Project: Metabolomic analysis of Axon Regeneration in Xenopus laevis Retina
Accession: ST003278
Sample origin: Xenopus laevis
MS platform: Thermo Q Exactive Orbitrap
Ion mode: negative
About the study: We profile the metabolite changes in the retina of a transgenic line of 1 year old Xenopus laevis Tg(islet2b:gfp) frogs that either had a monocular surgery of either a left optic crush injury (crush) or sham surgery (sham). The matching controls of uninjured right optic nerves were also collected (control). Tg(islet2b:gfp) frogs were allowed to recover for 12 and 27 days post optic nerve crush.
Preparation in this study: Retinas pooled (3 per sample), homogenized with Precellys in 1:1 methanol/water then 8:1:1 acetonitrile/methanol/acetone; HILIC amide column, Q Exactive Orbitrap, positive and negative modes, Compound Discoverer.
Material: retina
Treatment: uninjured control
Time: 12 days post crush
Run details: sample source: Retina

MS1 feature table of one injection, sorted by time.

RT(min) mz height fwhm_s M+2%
3.62 220.097 4.6e3 8 -
3.62 159.844 4.5e3 19 -
3.62 173.108 3.8e3 6 -
3.62 91.876 3.5e3 6 -
3.62 405.205 3.1e3 6 -
3.64 107.993 3.8e4 7 -
3.64 259.816 3.1e4 9 -
3.64 195.805 1.0e4 13 -
3.64 293.176 7.3e3 8 -
3.64 245.752 5.0e3 9 -
3.64 119.993 4.8e3 8 -
3.64 104.953 4.6e3 12 -
3.64 180.878 4.2e3 8 -
3.64 526.285 4.0e3 10 -
3.64 272.062 3.7e3 6 -
3.64 302.028 3.5e3 20 -
3.64 124.954 3.5e3 20 -
3.64 146.907 3.4e3 23 -
3.64 486.068 3.3e3 18 -
3.66 197.812 1.4e4 17 -
3.66 316.948 1.2e4 8 -
3.66 173.094 7.7e3 10 -
3.66 172.147 6.4e3 10 -
3.66 287.151 6.3e3 8 -
3.66 172.027 6.0e3 9 -
3.66 164.899 6.0e3 10 -
3.66 346.187 5.8e3 7 -
3.66 148.949 5.2e3 9 -
3.66 177.844 5.1e3 9 -
3.66 256.822 5.0e3 8 -
3.66 199.809 5.0e3 9 -
3.66 309.958 4.6e3 8 -
3.66 126.904 4.3e3 7 -
3.66 594.322 3.9e3 10 -
3.66 261.813 3.8e3 21 -
3.66 203.947 3.8e3 17 -
3.66 299.866 3.6e3 16 -
3.69 68.994 3.0e4 7 -
3.69 172.092 3.0e4 9 -
3.69 525.282 2.9e4 18 -
3.69 265.148 8.0e3 13 -
3.69 172.065 7.5e3 9 -
3.69 499.267 3.7e3 10 -
3.73 193.815 5.7e4 3 -
3.76 629.321 3.1e3 13 -
3.80 190.928 5.9e4 4 -
3.80 105.018 4.6e4 5 -
3.80 189.931 3.3e4 5 -
3.80 94.980 2.0e4 7 -
3.80 118.013 1.3e4 14 -
3.80 102.956 1.2e4 4 -
3.80 182.022 9.9e3 19 -
3.80 602.302 8.8e3 14 -
3.80 89.023 6.9e3 14 -
3.80 129.055 5.1e3 6 -
3.80 789.421 5.0e3 5 -
3.80 586.315 3.4e3 21 -
3.80 152.925 3.0e3 13 -
3.80 157.059 2.9e3 7 -
3.81 212.979 6.5e4 13 -
3.81 138.859 5.9e4 10 -
3.81 173.084 5.7e4 5 -
3.81 193.815 4.3e4 4 -
3.81 231.931 4.2e4 12 -
3.81 151.025 3.9e4 8 -
3.81 186.001 3.4e4 7 -
3.81 135.970 3.0e4 4 -
3.81 612.331 3.0e4 13 8
3.81 180.972 2.8e4 6 -
3.81 246.125 2.2e4 12 -
3.81 245.947 1.9e4 5 -
3.81 114.016 1.3e4 13 -
3.81 305.963 1.2e4 6 -
3.81 328.128 1.1e4 13 -
3.81 249.942 1.1e4 13 -
3.81 498.263 9.1e3 17 -
3.81 219.090 9.0e3 5 -
3.81 259.050 9.0e3 19 -
3.81 321.103 8.3e3 12 -
3.81 87.007 8.0e3 12 -
3.81 115.003 7.8e3 13 -
3.81 164.004 7.7e3 7 -
3.81 270.065 7.5e3 10 -
3.81 300.097 7.5e3 12 -
3.81 293.089 6.9e3 12 -
3.81 146.965 6.7e3 5 -
3.81 268.076 6.6e3 14 -
3.81 500.279 6.6e3 9 -
3.81 234.987 6.3e3 9 -
3.81 260.104 6.1e3 13 -
3.81 129.018 6.1e3 5 -
3.81 145.941 5.9e3 12 -
3.81 309.102 5.4e3 19 -
3.81 878.498 4.9e3 14 -
3.81 230.007 4.8e3 13 -
3.81 219.855 4.6e3 4 -
3.81 181.036 4.1e3 14 -
3.81 140.985 4.1e3 20 -
3.81 226.996 4.0e3 17 -
3.81 98.906 4.0e3 14 -
3.81 87.720 3.9e3 6 -
3.81 184.019 3.9e3 5 -
3.81 119.946 3.6e3 10 -
3.81 160.007 3.1e3 7 -
3.83 68.994 2.6e4 22 -
3.83 566.347 1.4e4 18 -
3.85 139.001 1.1e4 6 -
3.85 789.450 3.2e3 22 -
3.88 129.975 1.6e4 9 -
3.88 332.922 3.8e3 19 -
3.88 150.002 3.6e3 10 -
3.90 190.928 5.1e4 8 -
3.90 189.931 2.6e4 6 -
3.90 135.970 2.5e4 14 -
3.90 146.938 1.3e4 6 -
3.90 172.867 1.1e4 7 -
3.90 538.315 6.8e3 21 -
3.90 540.331 6.6e3 20 -
3.90 197.963 3.1e3 10 -
3.92 360.239 5.9e3 18 -
3.92 188.932 3.9e3 6 -
3.94 180.972 4.9e4 5 -
3.94 128.959 3.7e4 17 -
3.94 107.993 3.0e4 7 -
3.94 248.960 3.0e4 7 -
3.94 137.008 1.7e4 8 -
3.94 316.948 1.3e4 7 -
3.94 267.953 8.0e3 13 -
3.94 311.169 6.5e3 14 -
3.94 127.000 6.0e3 7 -
3.94 170.943 5.7e3 12 -
3.94 264.935 5.5e3 7 -
3.94 306.919 3.2e3 13 -
3.95 193.815 2.3e4 8 -
3.95 384.936 8.8e3 10 -
3.95 267.074 6.5e3 22 -
3.95 136.909 4.3e3 9 -
3.95 452.923 3.9e3 15 -
4.01 157.872 3.1e4 5 -
4.01 189.857 2.6e4 8 -
4.04 302.091 3.1e3 15 -
4.06 112.982 6.0e3 10 -
4.09 196.811 1.9e4 6 -
4.09 195.805 4.2e3 4 -
4.11 144.991 3.1e4 8 -
4.11 158.846 2.8e4 4 -
4.11 194.988 1.9e4 24 -
4.13 187.860 5.1e4 5 -
4.13 105.018 4.8e4 14 -
4.13 107.993 3.1e4 12 -
4.13 102.956 2.1e4 4 -
4.13 91.011 4.6e3 17 -
4.13 211.805 4.0e3 9 -
4.16 196.811 4.7e4 4 -
4.16 189.857 4.2e4 6 -
4.16 189.931 3.5e4 7 -
4.16 219.855 1.8e4 5 -
4.16 150.041 1.6e4 18 -
4.16 159.844 1.1e4 5 -
4.16 196.047 8.6e3 12 -
4.16 185.865 7.7e3 4 -
4.16 352.073 7.6e3 13 -
4.16 135.004 7.3e3 14 -
4.16 191.854 5.0e3 7 -
4.16 174.864 4.6e3 7 -
4.16 75.007 4.4e3 5 -
4.16 224.827 3.6e3 5 -
4.16 222.830 3.6e3 5 -
4.16 213.802 3.4e3 8 -
4.18 162.981 5.6e4 23 -
4.18 190.928 4.7e4 10 -
4.18 138.859 4.4e4 9 -
4.18 68.994 2.6e4 15 -
4.18 157.872 2.3e4 9 -
4.18 243.755 6.0e3 10 -
4.18 249.099 5.2e3 15 -
4.18 309.958 3.7e3 16 -
4.20 186.001 3.1e4 8 -
4.20 180.899 2.8e4 10 -
4.20 125.899 2.7e4 12 -
4.20 195.805 2.2e4 5 -
4.20 125.898 2.1e4 10 -
4.20 107.993 1.9e4 5 -
4.20 155.970 1.6e4 12 -
4.20 305.963 1.3e4 9 -
4.20 307.961 1.0e4 7 -
4.20 241.758 8.4e3 7 -
4.20 265.851 7.7e3 10 -
4.20 219.090 7.2e3 12 -
4.20 136.909 5.5e3 8 -
4.20 239.760 5.4e3 9 -
4.20 109.982 5.2e3 12 -
4.20 130.983 4.3e3 10 -
4.20 158.071 3.5e3 14 -
4.22 156.056 1.8e4 9 -
4.22 258.819 1.6e4 6 -
4.22 336.078 1.5e4 10 -
4.22 107.985 1.2e4 22 -
4.22 139.001 1.1e4 15 -
4.22 299.866 1.0e4 6 -
